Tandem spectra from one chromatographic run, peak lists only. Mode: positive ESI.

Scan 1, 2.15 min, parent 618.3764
m/z  relative abundance
88.0760  1
88.1128  24
119.0853  1
244.9959  1
321.0280  1
377.0899  4
433.1528  18
489.2142  1
531.2748  3
534.2731  9
559.1633  1
618.3770  100

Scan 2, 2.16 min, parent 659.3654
m/z  relative abundance
129.1018  18
397.2024  7
531.2734  22
618.1849  17
618.3380  6
618.3781  45
630.2791  4
630.3322  6
630.3761  100
659.3637  18

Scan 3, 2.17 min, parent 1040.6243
m/z  relative abundance
508.3742  5
509.3800  5
510.3535  100
553.2551  40
630.3752  6
1040.6198  17

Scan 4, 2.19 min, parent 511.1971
m/z  relative abundance
184.0727  9
185.0753  2
378.0960  3
379.0953  5
435.1568  3
443.3311  18
455.1342  26
473.1451  2
491.2207  4
493.3459  3
508.2546  2
508.3742  38
511.1981  100

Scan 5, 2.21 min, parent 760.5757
m/z  relative abundance
133.0849  5
177.1116  3
547.3285  12
553.2507  14
569.2280  36
616.1729  3
632.3893  9
743.5439  2
760.5754  100

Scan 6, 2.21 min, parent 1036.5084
m/z  relative abundance
531.2723  55
547.3327  20
548.2980  27
548.3600  4
553.2523  5
569.2307  15
632.3980  5
760.5731  100
1036.5033  21

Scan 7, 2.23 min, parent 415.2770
m/z  relative abundance
313.2029  12
331.2144  19
355.2764  4
399.3062  100
415.2803  18

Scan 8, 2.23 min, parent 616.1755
m/z  relative abundance
184.0722  4
399.3078  2
415.2808  1
498.1468  1
536.3671  18
557.1576  13
616.1740  100

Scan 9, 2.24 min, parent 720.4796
m/z  relative abundance
503.3027  19
672.5143  8
693.4535  11
716.5464  100

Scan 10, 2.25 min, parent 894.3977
m/z  relative abundance
503.3045  5
594.1655  6
638.1558  5
656.1658  77
716.5477  21
894.3942  100

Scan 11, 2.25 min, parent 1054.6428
m/z  relative abundance
184.0718  8
524.3674  100
656.1652  42
894.3930  32
1054.6307  15

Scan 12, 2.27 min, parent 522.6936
m/z  relative abundance
104.1069  16
125.0000  5
151.0964  29
184.0726  100
333.2995  21
350.3251  11
504.3433  25

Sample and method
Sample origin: Mus musculus
Material: plasma
Treatment: maternal Western diet plus BPA
Time: 10 months
Data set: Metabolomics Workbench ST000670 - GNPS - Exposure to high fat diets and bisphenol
